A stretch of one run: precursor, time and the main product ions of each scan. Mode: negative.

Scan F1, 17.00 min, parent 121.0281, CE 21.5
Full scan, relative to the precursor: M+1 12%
m/z = 74.0900, 91.0948, 92.1306, 94.0285, 121.0281
rel. int. = 3, 3, 4, 4, 100

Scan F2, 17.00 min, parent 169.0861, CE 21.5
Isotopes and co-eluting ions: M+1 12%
m/z = 57.0142, 64.0295, 71.0485, 102.9413, 125.0958, 162.9931, 169.0857
rel. int. = 6, 6, 13, 6, 100, 6, 43

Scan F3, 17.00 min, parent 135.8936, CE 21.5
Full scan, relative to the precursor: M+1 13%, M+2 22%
m/z = 58.0003, 96.8676, 112.0176, 135.8936
rel. int. = 5, 5, 5, 100

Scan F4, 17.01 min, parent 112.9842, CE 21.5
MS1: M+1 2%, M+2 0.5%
m/z = 59.0488, 68.9942, 70.3932, 112.9842
rel. int. = 1, 100, 1, 10

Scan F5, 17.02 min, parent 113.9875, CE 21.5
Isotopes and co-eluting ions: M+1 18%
m/z = 59.0485, 68.9942, 69.9682, 69.9976, 80.1085, 97.9298, 113.9876
rel. int. = 4, 100, 28, 82, 2, 9, 16

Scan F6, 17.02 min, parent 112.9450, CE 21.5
m/z = 59.0488, 68.9942
rel. int. = 1, 100

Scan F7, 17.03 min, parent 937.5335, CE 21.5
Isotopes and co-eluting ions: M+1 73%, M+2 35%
m/z = 246.0731, 541.2101, 678.0027, 891.5213, 937.5323
rel. int. = 3, 18, 3, 9, 100

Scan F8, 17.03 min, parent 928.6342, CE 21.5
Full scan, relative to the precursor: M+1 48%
m/z = 68.9942, 69.9431, 112.9842, 164.9441, 171.8056, 318.7666, 478.7656, 556.0668
rel. int. = 12, 2, 100, 2, 2, 2, 2, 2

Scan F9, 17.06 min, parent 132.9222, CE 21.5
m/z = 100.9321, 115.9193, 116.9197, 116.9272, 132.9222
rel. int. = 5, 100, 4, 1, 19

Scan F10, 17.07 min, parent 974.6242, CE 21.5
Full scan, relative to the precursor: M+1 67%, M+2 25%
m/z = 100.9321, 115.9193, 116.9269, 132.9215, 158.9744, 530.3365
rel. int. = 16, 43, 1, 2, 100, 1

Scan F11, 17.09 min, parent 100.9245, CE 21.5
m/z = 99.9243, 100.9245, 100.9321, 100.9443
rel. int. = 34, 48, 100, 15

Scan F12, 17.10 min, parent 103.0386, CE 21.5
m/z = 57.0331, 59.0485, 71.0946, 100.9249, 103.0387
rel. int. = 100, 21, 55, 22, 27

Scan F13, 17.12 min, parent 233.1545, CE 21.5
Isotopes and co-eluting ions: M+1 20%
m/z = 83.0485, 188.9403, 200.9392, 201.9404, 233.1543
rel. int. = 2, 2, 2, 2, 100

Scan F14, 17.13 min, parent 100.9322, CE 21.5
m/z = 99.9243, 100.9245, 100.9321, 100.9440
rel. int. = 38, 42, 100, 13

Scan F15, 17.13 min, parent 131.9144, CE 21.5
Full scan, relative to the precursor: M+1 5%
m/z = 52.7644, 67.7123, 69.1768, 75.4080, 97.2674, 99.9244, 100.9321, 115.9193
rel. int. = 3, 2, 55, 2, 6, 14, 7, 100

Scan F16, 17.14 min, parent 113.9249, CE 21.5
m/z = 59.0488, 68.9942, 69.9976, 97.9299, 113.9249
rel. int. = 3, 100, 88, 6, 71

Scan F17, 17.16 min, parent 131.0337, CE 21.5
m/z = 85.0644, 87.0436, 99.9244, 113.9249, 131.0332
rel. int. = 19, 42, 74, 100, 27

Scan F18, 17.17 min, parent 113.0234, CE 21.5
m/z = 59.0487, 68.9942, 70.7411
rel. int. = 1, 100, 1

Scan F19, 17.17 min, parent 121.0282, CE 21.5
m/z = 64.2945, 70.5825, 75.0136, 121.0281
rel. int. = 3, 23, 3, 100

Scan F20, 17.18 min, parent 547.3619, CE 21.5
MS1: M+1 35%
m/z = 57.9990, 68.9941, 112.9842, 219.2516, 230.9052, 338.1969, 370.0804
rel. int. = 3, 7, 100, 10, 4, 4, 4

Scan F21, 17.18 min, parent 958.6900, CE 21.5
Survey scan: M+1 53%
m/z = 126.1098, 204.7872, 279.2327, 281.2489, 367.8785, 478.2921, 518.9072, 561.3204, 740.5244, 920.7739
rel. int. = 2, 2, 33, 28, 3, 3, 2, 3, 100, 2

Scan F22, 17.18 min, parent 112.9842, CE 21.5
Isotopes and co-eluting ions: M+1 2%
m/z = 59.0487, 68.9942, 112.9842
rel. int. = 1, 100, 10

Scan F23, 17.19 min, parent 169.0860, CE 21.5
m/z = 59.0605, 61.9792, 62.9002, 68.9816, 68.9858, 71.0486, 125.0583, 125.0958, 169.0860
rel. int. = 4, 5, 4, 100, 28, 6, 5, 67, 19

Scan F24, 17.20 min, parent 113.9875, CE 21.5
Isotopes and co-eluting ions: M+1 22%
m/z = 68.9942, 69.9665, 69.9709, 69.9976, 75.0583, 84.1080, 97.9298, 105.9832, 113.9876
rel. int. = 100, 10, 15, 95, 2, 3, 11, 3, 17

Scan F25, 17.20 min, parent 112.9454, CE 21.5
m/z = 59.0488, 68.9942, 70.5221
rel. int. = 1, 100, 1

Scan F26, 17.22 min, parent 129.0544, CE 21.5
m/z = 57.9810, 61.0220, 85.0281, 123.1513, 129.0542
rel. int. = 47, 45, 100, 50, 84

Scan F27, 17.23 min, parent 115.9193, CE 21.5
m/z = 99.9243, 115.9193
rel. int. = 11, 100

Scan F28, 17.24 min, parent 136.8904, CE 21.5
m/z = 93.0331, 93.0441, 136.8905
rel. int. = 18, 16, 100

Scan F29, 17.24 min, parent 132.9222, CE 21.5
m/z = 100.9321, 115.9193, 116.9196, 132.9221
rel. int. = 6, 100, 4, 20

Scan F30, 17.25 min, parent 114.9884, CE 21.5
m/z = 68.9942, 97.9301, 99.0553, 99.9243, 114.9882
rel. int. = 44, 8, 3, 100, 6

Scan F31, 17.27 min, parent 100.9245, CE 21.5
m/z = 99.9243, 100.9246, 100.9321, 100.9593, 100.9665, 101.0230
rel. int. = 33, 40, 100, 1, 1, 1

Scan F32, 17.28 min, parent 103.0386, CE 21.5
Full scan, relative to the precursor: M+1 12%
m/z = 57.0331, 59.0487, 61.0421, 69.0690, 99.9246, 100.9244, 101.0604, 103.0388
rel. int. = 32, 5, 6, 100, 5, 16, 4, 12

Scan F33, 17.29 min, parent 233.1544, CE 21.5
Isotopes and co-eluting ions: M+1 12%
m/z = 83.0486, 90.9800, 162.8416, 188.9424, 200.9398, 233.1543
rel. int. = 2, 1, 1, 2, 3, 100

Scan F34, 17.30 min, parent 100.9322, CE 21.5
m/z = 78.0328, 100.9321
rel. int. = 1, 100

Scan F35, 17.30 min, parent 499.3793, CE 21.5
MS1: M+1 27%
m/z = 77.0018, 97.0517, 143.0017, 150.0951, 317.0588, 342.2188, 393.1107, 403.1397, 480.6827, 492.2772, 499.3789
rel. int. = 2, 2, 2, 2, 3, 2, 3, 2, 2, 2, 100

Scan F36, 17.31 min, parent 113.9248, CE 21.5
m/z = 53.0057, 55.9232, 57.0417, 68.9942, 69.9976, 97.9298, 113.9249
rel. int. = 2, 2, 2, 100, 82, 8, 93

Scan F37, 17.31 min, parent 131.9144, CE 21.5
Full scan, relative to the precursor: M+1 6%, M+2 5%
m/z = 69.8917, 69.8958, 99.9244, 100.9321, 115.9193
rel. int. = 15, 4, 11, 4, 100

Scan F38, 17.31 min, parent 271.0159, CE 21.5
m/z = 86.9006, 112.9841
rel. int. = 10, 100

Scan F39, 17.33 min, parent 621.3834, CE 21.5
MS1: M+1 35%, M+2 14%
m/z = 100.9321, 102.9070, 106.9761, 107.0377, 115.9190, 158.9745, 264.7969, 400.3772, 404.0381, 594.1260
rel. int. = 20, 12, 12, 11, 27, 100, 13, 14, 13, 16

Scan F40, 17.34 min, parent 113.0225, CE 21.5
m/z = 59.0487, 68.9942, 70.5830
rel. int. = 1, 100, 1

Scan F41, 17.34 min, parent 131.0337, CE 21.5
m/z = 57.9028, 85.0641, 87.0436, 99.9243, 113.9247, 131.0336
rel. int. = 13, 15, 28, 50, 100, 29

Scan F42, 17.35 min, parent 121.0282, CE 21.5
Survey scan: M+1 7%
m/z = 52.0518, 70.9410, 70.9443, 121.0282
rel. int. = 4, 3, 18, 100

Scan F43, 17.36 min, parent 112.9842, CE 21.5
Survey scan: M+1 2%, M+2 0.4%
m/z = 59.0487, 68.9942, 112.9842
rel. int. = 1, 100, 11

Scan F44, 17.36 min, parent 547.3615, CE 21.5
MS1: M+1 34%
m/z = 68.9940, 84.0217, 100.9107, 112.9842, 132.0664, 160.7974, 234.1103, 261.1896, 275.2777
rel. int. = 7, 4, 4, 100, 4, 4, 4, 4, 4

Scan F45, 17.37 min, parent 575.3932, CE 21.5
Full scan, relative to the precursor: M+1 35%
m/z = 68.9942, 112.9842, 264.9514, 482.7680, 501.5282
rel. int. = 9, 100, 2, 2, 2

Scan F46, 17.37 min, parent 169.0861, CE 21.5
m/z = 71.0485, 93.0261, 121.9162, 125.0960, 141.0903, 169.0859
rel. int. = 12, 6, 6, 100, 6, 40

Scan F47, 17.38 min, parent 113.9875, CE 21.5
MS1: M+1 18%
m/z = 53.0518, 59.0488, 66.0407, 68.9943, 69.9976, 97.9299, 113.9877
rel. int. = 2, 3, 2, 100, 89, 8, 24

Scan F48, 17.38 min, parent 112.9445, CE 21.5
m/z = 59.0487, 68.9942
rel. int. = 1, 100

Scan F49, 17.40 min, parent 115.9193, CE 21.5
m/z = 69.9760, 99.9243, 115.9193
rel. int. = 1, 12, 100

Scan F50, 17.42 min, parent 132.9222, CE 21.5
m/z = 100.9322, 115.8799, 115.9193, 116.9199, 132.9221
rel. int. = 4, 1, 100, 4, 21

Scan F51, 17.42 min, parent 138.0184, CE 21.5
m/z = 70.2708, 70.2749, 74.7821, 97.2645, 128.0673, 129.6686, 130.7507, 138.0184
rel. int. = 6, 39, 5, 7, 5, 5, 4, 100

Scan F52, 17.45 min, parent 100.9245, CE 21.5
m/z = 57.0330, 70.0262, 70.0305, 84.9832, 100.9246
rel. int. = 3, 16, 8, 2, 100

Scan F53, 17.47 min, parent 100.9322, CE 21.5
m/z = 71.9029, 89.0184, 100.9321
rel. int. = 1, 1, 100

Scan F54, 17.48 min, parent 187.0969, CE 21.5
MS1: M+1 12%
m/z = 59.0121, 99.9244, 113.9248, 115.9189, 125.0960, 142.8971, 143.8977, 158.8921, 159.8928, 187.0968
rel. int. = 4, 5, 6, 4, 43, 15, 16, 22, 28, 100

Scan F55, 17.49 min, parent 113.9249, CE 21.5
m/z = 59.0486, 68.9943, 69.9976, 97.9297, 113.9249
rel. int. = 3, 100, 100, 7, 65

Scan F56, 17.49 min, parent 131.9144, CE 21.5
m/z = 50.9611, 69.8933, 99.9245, 100.9318, 115.9193
rel. int. = 2, 29, 14, 3, 100

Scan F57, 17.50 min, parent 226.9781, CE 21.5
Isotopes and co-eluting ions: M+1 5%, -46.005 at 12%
m/z = 68.9941, 112.9842, 115.9197
rel. int. = 8, 100, 1

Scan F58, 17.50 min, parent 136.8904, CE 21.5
m/z = 70.9605, 93.0331, 93.0444, 113.0138, 125.8721, 136.8905
rel. int. = 4, 19, 8, 5, 4, 100

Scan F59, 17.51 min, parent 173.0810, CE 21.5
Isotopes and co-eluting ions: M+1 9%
m/z = 59.0124, 69.0560, 80.0771, 95.1064, 99.9245, 111.0801, 115.9194, 116.9271, 127.1115, 129.8781, 132.1008, 133.8564, 145.0359, 173.0810
rel. int. = 10, 7, 7, 7, 27, 58, 17, 20, 8, 15, 7, 7, 7, 100

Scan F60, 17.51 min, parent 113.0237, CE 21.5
m/z = 59.0487, 68.9942
rel. int. = 1, 100

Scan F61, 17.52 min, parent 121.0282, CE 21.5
m/z = 72.9344, 87.9717, 121.0281
rel. int. = 3, 4, 100

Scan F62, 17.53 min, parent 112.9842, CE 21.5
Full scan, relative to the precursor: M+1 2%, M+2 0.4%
m/z = 59.0486, 68.9942, 70.3953, 112.9842
rel. int. = 1, 100, 2, 10

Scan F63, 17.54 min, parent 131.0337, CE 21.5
m/z = 87.0436, 99.9244, 113.9249, 131.0338
rel. int. = 69, 74, 100, 42

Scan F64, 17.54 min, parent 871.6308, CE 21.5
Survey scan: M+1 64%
m/z = 103.9783, 222.9503, 255.2322, 269.2492, 288.0546, 297.2413, 311.9200, 440.5409
rel. int. = 37, 43, 77, 100, 42, 57, 49, 41

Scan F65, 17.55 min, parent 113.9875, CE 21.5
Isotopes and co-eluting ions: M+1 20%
m/z = 57.0330, 59.0487, 68.9942, 69.9976, 70.0361, 97.9299, 111.1110, 113.9875
rel. int. = 2, 3, 100, 80, 24, 8, 2, 19

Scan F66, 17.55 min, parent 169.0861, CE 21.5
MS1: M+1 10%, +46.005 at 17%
m/z = 65.8122, 67.5029, 71.1514, 71.1568, 85.3384, 125.0959, 169.0862
rel. int. = 5, 5, 5, 18, 6, 100, 38

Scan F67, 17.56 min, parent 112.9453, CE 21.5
m/z = 59.0488, 68.9942
rel. int. = 1, 100

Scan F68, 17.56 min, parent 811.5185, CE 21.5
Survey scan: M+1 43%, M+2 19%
m/z = 69.0204, 96.9263, 99.8914, 100.9321, 115.9194, 155.9749, 158.9744, 214.1922, 261.1498, 336.0477, 350.0846, 359.0239, 435.6539
rel. int. = 57, 2, 2, 24, 41, 2, 100, 3, 2, 2, 2, 2, 3

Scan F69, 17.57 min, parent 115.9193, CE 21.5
m/z = 99.9243, 115.9193
rel. int. = 11, 100

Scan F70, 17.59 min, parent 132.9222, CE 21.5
m/z = 100.9256, 100.9322, 115.9193, 116.9194, 116.9267, 132.9221
rel. int. = 1, 7, 100, 5, 1, 21

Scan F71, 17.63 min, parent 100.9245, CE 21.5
m/z = 50.9219, 100.9245
rel. int. = 2, 100

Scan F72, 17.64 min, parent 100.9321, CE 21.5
m/z = 99.9243, 100.9245, 100.9321, 100.9441
rel. int. = 36, 47, 100, 15

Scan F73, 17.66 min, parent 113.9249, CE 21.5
m/z = 57.0329, 68.9942, 69.9976, 72.9177, 97.9298, 113.9249
rel. int. = 3, 100, 99, 3, 13, 83

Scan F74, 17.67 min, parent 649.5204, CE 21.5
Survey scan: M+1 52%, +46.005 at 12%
m/z = 56.3809, 69.7676, 69.7716, 72.1707, 90.6714, 97.2672, 112.4355, 175.6846, 200.2719, 206.4521, 649.5203
rel. int. = 2, 5, 16, 5, 2, 2, 2, 2, 2, 2, 100

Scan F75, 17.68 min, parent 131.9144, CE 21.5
m/z = 99.9243, 100.9321, 115.9194, 116.1361
rel. int. = 12, 5, 100, 2

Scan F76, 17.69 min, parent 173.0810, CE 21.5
m/z = 59.0122, 60.9146, 99.9244, 111.0802, 115.9194, 116.9273, 125.0206, 129.8778, 173.0810
rel. int. = 6, 5, 11, 51, 14, 16, 5, 12, 100

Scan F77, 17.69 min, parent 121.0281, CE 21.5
m/z = 67.0481, 70.8848, 70.8890, 70.8923, 79.9663, 81.0983, 121.0281
rel. int. = 3, 6, 14, 3, 4, 3, 100

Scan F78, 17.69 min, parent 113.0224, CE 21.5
m/z = 59.0487, 68.9942, 69.0461, 69.0504
rel. int. = 1, 100, 2, 2

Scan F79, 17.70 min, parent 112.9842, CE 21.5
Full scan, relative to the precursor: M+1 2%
m/z = 59.0488, 68.9942, 112.9842
rel. int. = 1, 100, 10

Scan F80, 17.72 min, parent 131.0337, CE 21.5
m/z = 65.0240, 68.9963, 85.0642, 87.0437, 99.9243, 113.9249, 131.0334
rel. int. = 14, 12, 40, 72, 81, 100, 27

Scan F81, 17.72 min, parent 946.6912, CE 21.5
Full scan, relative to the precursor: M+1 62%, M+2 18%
m/z = 80.9453, 80.9493, 178.2005, 196.9677, 210.9750, 269.2494, 279.2330, 466.2909, 563.4825, 728.5239, 844.3768
rel. int. = 2, 5, 2, 2, 2, 15, 42, 4, 2, 100, 2

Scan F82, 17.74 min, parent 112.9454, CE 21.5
m/z = 59.0488, 68.9942
rel. int. = 1, 100

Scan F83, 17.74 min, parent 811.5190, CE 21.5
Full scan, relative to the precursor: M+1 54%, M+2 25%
m/z = 57.9784, 100.9321, 115.9193, 158.9744, 168.8690, 211.8155, 294.8731, 464.4550, 690.1867
rel. int. = 2, 14, 44, 100, 2, 3, 2, 2, 3

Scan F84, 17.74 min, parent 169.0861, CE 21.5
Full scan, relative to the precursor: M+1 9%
m/z = 75.9361, 125.0959, 129.1147, 155.1618, 169.0858
rel. int. = 7, 100, 7, 6, 38

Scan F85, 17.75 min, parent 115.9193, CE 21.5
m/z = 99.9243, 115.9193
rel. int. = 12, 100

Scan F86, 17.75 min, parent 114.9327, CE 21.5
m/z = 68.9942, 97.9299, 99.9242, 114.9327
rel. int. = 44, 8, 56, 100

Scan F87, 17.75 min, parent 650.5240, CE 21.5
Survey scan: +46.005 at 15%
m/z = 99.9066, 205.1585, 392.4196, 416.4759, 650.5237
rel. int. = 2, 3, 3, 2, 100

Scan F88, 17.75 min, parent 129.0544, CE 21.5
m/z = 51.0496, 85.0277, 99.9247, 129.0546
rel. int. = 57, 100, 61, 100

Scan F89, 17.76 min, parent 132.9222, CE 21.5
m/z = 100.9320, 115.9193, 116.9196, 132.9221
rel. int. = 6, 100, 4, 23

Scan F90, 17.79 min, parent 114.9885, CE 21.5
m/z = 51.0679, 53.0030, 68.9942, 97.9299, 99.9243, 114.9883
rel. int. = 3, 4, 42, 14, 100, 6

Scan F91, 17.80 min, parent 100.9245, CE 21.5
m/z = 70.9783, 100.9245
rel. int. = 11, 100

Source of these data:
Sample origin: Solanum lycopersicum
Acquired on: Thermo Q Exactive Plus Orbitrap
Study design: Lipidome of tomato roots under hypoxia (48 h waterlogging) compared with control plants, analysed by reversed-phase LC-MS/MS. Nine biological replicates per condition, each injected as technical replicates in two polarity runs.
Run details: method: C30 reversed phase, negative mode; treatment: hypoxia (48 h waterlogging); material: roots; strain: Moneymaker; extract: isopropanol/chloroform/methanol lipid extraction
Study: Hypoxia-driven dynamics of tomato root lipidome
